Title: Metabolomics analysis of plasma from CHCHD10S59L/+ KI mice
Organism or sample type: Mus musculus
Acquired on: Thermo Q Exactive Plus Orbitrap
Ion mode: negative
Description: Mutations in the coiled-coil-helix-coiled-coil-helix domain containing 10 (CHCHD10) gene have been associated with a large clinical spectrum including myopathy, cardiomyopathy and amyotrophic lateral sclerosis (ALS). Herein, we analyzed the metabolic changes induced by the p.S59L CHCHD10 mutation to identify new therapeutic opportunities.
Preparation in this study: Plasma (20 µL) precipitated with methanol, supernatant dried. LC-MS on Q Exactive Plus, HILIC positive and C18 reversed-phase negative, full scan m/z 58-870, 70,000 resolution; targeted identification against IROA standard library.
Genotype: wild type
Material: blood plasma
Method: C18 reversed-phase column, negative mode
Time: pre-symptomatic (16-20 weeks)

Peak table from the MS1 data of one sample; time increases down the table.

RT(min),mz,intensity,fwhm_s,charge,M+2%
12.76,269.213,8.9e5,4,1,-
12.76,315.057,7.1e5,3,1,55
12.76,611.338,2.7e5,5,-,-
12.77,685.446,2.5e5,2,1,-
12.77,449.187,1.1e6,3,1,-
12.77,639.464,1.1e6,2,1,13
12.77,377.187,7.7e5,3,1,29
12.77,517.174,6.8e5,4,1,-
12.77,591.179,6.1e5,4,1,-
12.77,729.434,5.4e5,2,1,-
12.77,355.205,4.9e5,3,1,29
12.77,854.488,3.8e5,3,-,-
12.77,659.166,3.1e5,4,-,-
12.77,856.503,2.8e5,4,1,-
12.77,473.162,2.7e5,3,1,-
12.77,179.107,2.5e5,3,-,-
12.77,464.151,2.0e5,3,-,-
12.77,403.181,1.9e5,4,-,-
12.77,301.218,9.1e5,3,1,-
12.77,402.151,5.0e5,3,1,-
12.77,585.162,4.5e5,3,1,-
12.77,459.146,2.9e5,3,-,-
12.77,653.149,2.4e5,4,1,-
12.78,449.328,8.7e5,3,1,-
12.78,570.311,6.8e5,6,1,-
12.78,629.334,4.1e5,5,1,-
12.78,797.421,2.6e5,2,1,-
12.78,445.175,2.2e5,4,-,-
12.78,229.181,2.1e5,14,-,-
12.78,187.097,4.3e5,46,-,-
12.78,255.197,2.9e5,4,-,-
12.78,173.081,2.8e5,47,-,-
12.78,586.316,1.9e5,5,-,-
12.79,271.228,8.7e5,3,1,-
12.80,305.189,3.8e5,3,1,26
12.81,391.286,1.2e6,3,1,-
12.81,437.291,4.1e5,3,1,-
12.81,459.274,3.6e5,3,1,-
12.81,453.302,8.5e5,3,1,-
12.81,512.298,8.8e5,6,-,-
12.81,281.143,4.1e5,13,1,-
12.82,385.260,5.8e5,3,1,-
12.83,117.918,1.1e6,3,-,-
12.83,102.956,5.6e5,32,-,-
12.83,499.274,2.2e5,5,-,-
12.84,523.305,6.8e5,3,1,9
12.84,501.323,4.6e5,3,1,-
12.84,192.928,4.5e5,28,-,-
12.84,118.926,3.3e5,5,-,-
12.84,513.303,2.6e5,5,-,-
12.84,591.293,2.4e5,4,1,-
12.84,465.323,4.7e5,3,1,-
12.84,221.947,4.4e5,32,-,-
12.85,100.932,4.1e5,2,-,-
12.86,431.203,2.1e5,6,-,-
12.87,365.231,5.2e5,4,1,-
12.87,538.316,5.0e5,6,-,-
12.87,332.116,3.7e5,6,-,-
12.87,609.364,3.2e5,4,1,-
12.88,561.272,2.7e5,3,1,-
12.88,185.118,2.8e5,17,-,-
12.89,363.216,6.2e5,7,1,-
12.89,314.234,2.2e5,3,1,-
12.90,285.244,5.8e5,3,-,-
12.90,299.096,5.3e5,3,-,-
12.90,551.269,5.2e5,11,-,-
12.90,283.228,3.5e5,6,1,-
12.90,301.218,2.5e5,2,1,-
12.91,475.307,4.9e5,3,1,-
12.91,328.099,3.9e5,3,1,-
12.91,388.219,2.8e5,3,-,-
12.92,271.228,8.4e5,3,1,-
12.92,772.220,2.2e5,7,-,-
12.92,378.242,5.1e5,9,-,-
12.92,429.302,4.4e5,3,1,-
12.93,600.272,4.0e5,7,1,-
12.93,495.262,2.0e5,7,-,-
12.93,269.213,7.8e5,3,1,-
12.93,345.244,4.6e5,3,1,-
12.94,389.232,3.0e5,3,-,-
12.94,734.243,7.6e5,8,1,-
12.94,494.259,6.2e5,8,-,-
12.94,660.239,5.2e5,7,1,-
12.94,802.231,3.9e5,7,-,-
12.94,654.304,2.5e5,7,1,-
12.94,588.239,1.8e5,8,-,-
12.94,117.918,1.2e6,4,-,-
12.94,556.326,4.4e5,5,-,-
12.94,796.214,2.1e5,6,1,-
12.95,636.245,1.1e6,7,1,-
12.95,698.216,2.1e5,5,-,-
12.95,567.300,8.0e5,6,1,-
12.95,321.148,6.7e5,13,-,-
12.95,704.232,4.2e5,6,1,-
12.95,728.226,4.0e5,7,-,-
12.95,399.276,3.9e5,3,1,-
12.96,563.319,3.9e5,6,-,-
12.96,569.327,2.7e5,2,1,-
12.96,528.301,2.1e5,4,-,-
12.97,502.265,7.9e5,6,1,-
12.97,545.278,4.2e5,5,-,-
12.97,483.381,2.4e5,3,1,-
12.97,178.948,2.6e5,32,-,-
12.98,117.918,1.3e6,4,-,-
12.98,145.050,3.2e5,36,-,-
12.98,562.316,1.2e6,7,-,-
12.98,226.966,3.6e5,36,-,-
12.98,630.228,2.8e5,7,-,-
12.98,431.203,2.2e5,5,-,-
12.98,630.303,2.0e5,7,1,-
12.98,498.291,8.8e5,7,1,-
12.98,385.260,2.7e5,3,1,-
12.98,499.274,2.7e5,8,-,-
12.99,114.933,7.2e5,13,-,-
13.00,293.213,4.3e5,3,1,-
13.01,372.902,2.4e5,15,-,-
13.01,101.023,2.2e5,27,-,-
13.02,447.312,6.0e5,3,1,-
13.03,564.262,3.8e5,10,-,-
13.03,118.926,3.9e5,14,-,-
13.03,117.918,1.1e6,3,-,-
13.03,146.960,5.0e5,27,-,-
13.03,411.216,2.2e5,3,-,-
13.04,343.228,1.2e6,3,1,-
13.04,453.188,2.4e5,3,1,-
13.04,385.200,8.6e5,3,1,-
13.04,449.329,2.3e5,5,-,-
13.05,676.338,2.8e5,5,1,-
13.06,257.213,1.0e6,3,1,-
13.06,113.988,4.8e5,42,-,-
13.06,284.224,3.3e5,4,1,-
13.06,524.279,1.9e5,3,1,-
13.07,539.319,1.2e6,7,1,-
13.07,606.304,7.5e5,7,1,-
13.07,325.200,2.0e5,3,1,-
13.07,508.877,2.1e5,14,-,-
13.08,674.291,3.9e5,6,-,-
13.08,198.931,3.5e5,24,-,-
13.08,345.244,2.8e5,2,-,-
13.08,489.176,2.8e5,13,-,-
13.08,279.164,2.3e5,20,-,-
13.08,104.953,2.1e5,18,-,-
13.08,422.192,1.9e5,14,-,-
13.08,160.976,1.1e6,39,-,-
13.08,452.924,7.0e5,24,-,-
13.08,184.915,3.2e5,13,-,-
13.09,158.978,7.7e5,58,1,-
13.09,335.221,6.4e5,3,1,-
13.09,396.891,3.1e5,23,-,-
13.09,403.208,2.2e5,3,1,-
13.09,260.917,2.0e5,23,-,-
13.09,446.907,8.4e5,13,-,-
13.09,421.189,7.9e5,16,-,-
13.09,321.244,4.2e5,2,1,-
13.09,304.914,4.1e5,28,-,-
13.09,588.899,2.9e5,10,-,-
13.09,716.232,1.8e5,6,1,-
13.10,384.936,1.2e6,16,-,-
13.10,114.933,7.3e5,5,-,-
13.10,514.894,5.7e5,13,1,-
13.10,582.882,4.3e5,13,-,-
13.10,164.926,3.8e5,25,-,-
13.10,328.904,3.0e5,25,-,-
13.10,650.869,2.7e5,11,-,-
13.10,306.920,2.3e5,9,-,-
13.10,294.954,2.2e5,25,-,-
13.10,297.244,1.1e6,6,1,-
13.10,238.932,1.9e5,13,-,-
13.11,271.228,3.7e5,6,1,-
13.11,440.890,2.8e5,12,-,-
13.11,90.932,2.8e5,29,-,-
13.11,520.911,4.4e5,25,-,-
13.11,362.942,2.3e5,24,-,-
13.12,114.933,6.1e5,2,-,-
13.13,556.296,5.6e5,6,1,-
13.13,680.319,2.5e5,5,1,-
13.14,700.307,4.5e5,5,1,-
13.14,633.323,4.0e5,5,-,-
13.14,633.365,3.1e5,10,-,-
13.14,768.295,2.2e5,4,-,-
13.14,100.932,1.9e5,7,-,-
13.15,399.276,1.3e6,3,-,-
13.15,632.319,1.2e6,5,-,-
13.15,656.320,4.2e5,5,-,-
13.16,117.918,1.3e6,7,-,-
13.16,269.213,1.2e6,3,1,-
13.16,589.335,8.2e5,6,-,-
13.16,400.279,3.0e5,3,-,-
13.16,421.258,2.9e5,3,-,-
13.16,337.200,2.8e5,2,-,-
13.17,583.277,5.2e5,8,-,-
13.17,387.216,2.8e5,2,1,-
13.17,492.244,2.6e5,7,1,-
13.18,341.213,7.8e5,3,1,-
13.18,516.279,4.0e5,7,-,-
13.19,299.260,1.0e6,6,1,-
13.19,636.266,1.9e5,3,-,-
13.19,609.364,5.6e5,7,1,-
13.19,718.248,2.6e5,7,-,-
13.19,517.284,2.3e5,6,-,-
13.20,524.279,1.0e6,4,1,19
13.20,650.260,5.1e5,8,-,-
13.20,528.264,4.0e5,8,-,-
13.20,243.197,3.4e5,17,-,-
13.20,592.266,2.8e5,3,-,-
13.20,638.209,2.1e5,7,-,-
13.21,476.279,1.1e6,4,1,-
13.21,193.090,2.1e5,9,-,-
13.21,598.216,2.0e5,4,-,-
13.21,544.267,1.9e5,4,-,-
13.21,333.221,4.9e5,6,1,-
13.21,631.350,4.7e5,5,-,-
13.21,132.941,3.1e5,27,-,-
13.22,838.228,2.0e5,6,-,-
13.22,128.949,5.3e5,47,-,-
13.23,696.236,6.0e5,7,-,-
13.23,413.291,4.0e5,6,-,-
13.23,521.289,3.6e5,3,1,-
13.23,702.253,1.2e6,7,-,-
13.23,628.248,8.3e5,7,1,-
13.23,770.241,5.7e5,7,-,-
13.23,407.281,5.4e5,3,1,-
13.23,457.334,3.1e5,3,-,-
13.23,527.319,3.0e5,5,-,-
13.23,296.232,2.6e5,3,-,-
13.23,249.150,2.4e5,4,-,-
13.23,652.224,2.0e5,6,-,-
13.23,414.296,1.8e5,1,-,-
13.23,117.918,1.4e6,4,-,-
13.23,556.250,2.8e5,6,1,43
13.23,636.269,2.4e5,3,-,-
13.23,646.222,1.8e5,5,-,-
13.24,100.932,2.6e5,9,-,-
13.24,697.239,2.1e5,5,-,-
13.24,342.171,1.4e6,3,1,-
13.24,295.228,9.0e5,3,-,-
13.24,568.283,5.8e5,6,-,-
13.24,832.211,2.4e5,4,1,-
13.25,635.269,1.1e6,7,-,-
13.25,526.316,9.4e5,7,-,-
13.25,398.231,6.5e5,26,-,-
13.25,553.285,6.2e5,8,1,-
13.25,487.238,5.2e5,7,-,-
13.25,703.257,4.6e5,7,-,-
13.25,118.926,4.4e5,9,-,-
13.25,764.223,3.7e5,7,-,-
13.25,443.350,3.3e5,4,1,-
13.25,513.253,3.0e5,4,-,-
13.25,347.260,2.6e5,2,1,-
13.25,97.930,1.9e5,23,-,-
13.26,712.406,3.7e5,3,-,-
13.26,716.232,3.0e5,6,-,-
13.26,632.250,3.0e5,6,1,-
13.26,537.290,2.0e5,5,-,-
13.26,452.279,1.9e5,3,-,-
13.27,577.376,4.4e5,3,-,-
13.27,145.923,2.7e5,24,-,-
13.27,118.926,3.8e5,5,-,-
13.27,465.215,3.0e5,7,-,-
13.27,531.301,2.4e5,8,-,-
13.27,117.918,1.4e6,3,-,-
13.27,68.994,1.3e6,29,-,-
13.27,564.262,9.3e5,5,1,-
13.27,134.894,3.6e5,7,-,-
13.27,444.974,2.5e5,6,-,-
13.27,501.301,2.5e5,1,-,-
13.27,749.310,2.2e5,3,-,-
13.28,186.113,1.1e6,3,1,-
13.28,567.301,2.0e5,6,1,-
13.28,648.245,7.2e5,7,1,-
13.28,455.212,3.5e5,6,-,-
13.28,642.228,2.4e5,7,-,-
13.29,231.932,5.1e5,54,-,-
13.29,748.307,4.3e5,5,-,-
13.29,351.203,5.4e5,3,1,-
13.29,379.235,3.9e5,9,-,-
13.29,816.295,2.0e5,3,-,-
13.30,657.323,7.1e5,5,-,-
13.30,325.170,2.3e5,7,-,-
13.30,724.307,6.5e5,5,1,-
13.30,552.309,3.0e5,2,1,-
13.30,602.303,2.8e5,4,1,-
13.30,792.295,2.0e5,5,1,-
13.30,313.112,1.9e5,3,-,-
13.31,762.278,2.3e5,7,-,-
13.31,342.114,1.9e5,4,-,-
13.31,660.262,1.9e5,5,-,-
13.31,117.918,1.2e6,3,-,-
13.31,768.295,5.3e5,7,1,-
13.31,145.050,5.2e5,5,-,-
13.31,578.303,2.4e5,6,-,-
13.31,558.396,2.4e5,3,1,-
13.32,321.244,1.9e5,6,-,-
13.32,535.386,1.9e5,9,-,-
13.33,89.023,1.1e6,6,-,-
13.33,504.310,1.1e6,8,1,7
13.33,528.309,2.9e5,6,-,-
13.33,556.300,2.8e5,7,-,-
13.33,622.290,2.3e5,7,-,-
13.33,651.280,2.5e5,5,-,-
13.34,634.325,4.3e5,7,1,-
13.34,544.296,2.8e5,7,-,-
13.34,836.282,2.1e5,8,-,-
13.35,650.278,5.2e5,9,-,-
13.35,437.291,4.1e5,3,-,-
13.35,694.290,4.5e5,7,-,-
13.35,514.266,7.1e5,7,-,-
13.36,515.269,1.0e6,12,-,-
13.36,554.302,8.4e5,9,1,-
13.36,636.262,5.6e5,11,-,-
13.36,415.271,3.0e5,4,-,-
13.36,131.034,2.2e5,6,-,-
13.37,487.292,7.4e5,3,1,-
13.37,511.292,6.2e5,3,-,-
13.37,535.291,5.7e5,3,1,-
13.37,542.280,8.9e5,8,1,-
13.37,412.307,3.6e5,3,-,-
13.37,115.932,1.8e5,4,-,-
13.38,542.337,5.9e5,7,-,-
13.38,558.311,5.8e5,16,1,-
13.38,701.310,5.0e5,7,-,-
13.38,179.055,3.8e5,68,-,-
13.38,562.247,3.0e5,7,-,-
13.38,297.244,9.1e5,4,1,-
13.38,637.265,2.5e5,9,-,-
13.39,68.994,1.4e6,16,-,-
13.39,117.918,1.2e6,4,-,-
13.39,387.157,6.2e5,2,1,-
13.40,501.289,1.4e6,7,1,-
13.40,570.312,1.8e5,5,-,-
13.41,118.926,3.5e5,3,-,-
13.41,628.249,7.0e5,6,1,-
13.42,738.421,2.8e5,5,-,-
13.42,764.223,2.5e5,4,-,-
13.42,569.279,2.1e5,5,-,-
13.42,702.253,7.7e5,6,1,22
13.42,369.244,2.2e5,2,-,-
13.43,770.241,3.0e5,5,-,-
13.43,556.249,1.9e5,7,-,-
13.43,463.292,3.4e5,3,-,-
13.44,696.237,4.1e5,6,-,-
13.44,568.283,5.1e5,6,-,-
13.45,327.255,6.6e5,3,1,-
13.45,118.926,3.9e5,3,-,-
13.45,545.278,2.5e5,6,1,-
13.45,339.216,4.7e5,3,-,-
13.45,531.301,3.8e5,10,-,-
13.46,423.276,2.4e5,3,-,-
13.46,429.286,1.2e6,3,1,-
13.46,631.350,7.4e5,6,1,-
13.46,377.273,3.0e5,19,-,-
13.46,565.287,2.7e5,4,-,-
13.46,520.267,2.4e5,4,-,-
13.47,421.297,5.8e5,3,1,-
13.48,117.918,1.3e6,3,-,-
13.48,442.257,2.9e5,17,-,-
13.48,581.327,2.4e5,2,1,-
13.49,328.904,2.6e5,5,-,-
13.50,552.331,4.9e5,9,1,-
13.50,100.925,4.3e5,14,-,-
13.50,413.292,1.9e5,3,-,-
13.52,440.890,1.8e5,7,-,-
13.52,441.253,1.3e6,20,-,-
13.52,384.936,8.2e5,9,1,-
13.52,700.238,6.5e5,5,1,-
13.52,446.907,5.0e5,9,-,-
13.52,514.894,4.1e5,7,-,-
13.52,582.882,2.3e5,6,-,-
13.52,588.898,2.2e5,6,-,-
13.52,378.919,1.1e6,9,-,-
13.52,551.269,2.9e5,10,-,-
13.52,768.225,2.6e5,5,1,-
13.53,626.233,4.9e5,5,1,-
13.53,582.273,4.0e5,5,1,-
13.53,102.956,4.0e5,9,-,-
13.53,297.244,3.6e5,3,1,-
13.53,520.911,2.6e5,7,-,-
13.53,164.926,2.5e5,9,-,-
13.53,310.932,1.1e6,10,-,-
13.53,452.924,5.1e5,9,-,-
13.53,198.931,3.2e5,9,-,-
13.53,184.915,2.8e5,7,-,-
13.54,132.941,3.0e5,13,-,-
13.54,84.989,2.2e5,35,-,-
13.54,299.260,2.1e5,3,1,-
13.54,528.264,8.4e5,7,-,-
13.54,578.241,4.0e5,6,1,15
13.54,565.286,3.7e5,4,-,-
13.54,694.220,3.3e5,4,1,-
13.55,379.157,2.5e5,5,-,-
13.55,281.143,2.5e5,7,-,-
13.55,396.892,2.4e5,9,-,-
13.56,451.307,2.1e5,3,-,-
13.56,333.229,2.0e5,6,-,-
13.56,614.348,3.8e5,5,-,-
13.56,294.954,1.9e5,11,-,-
13.57,744.295,9.1e5,5,1,-
13.57,117.918,1.2e6,2,-,-
13.57,738.277,4.4e5,5,-,-
13.57,224.185,2.0e5,7,-,-
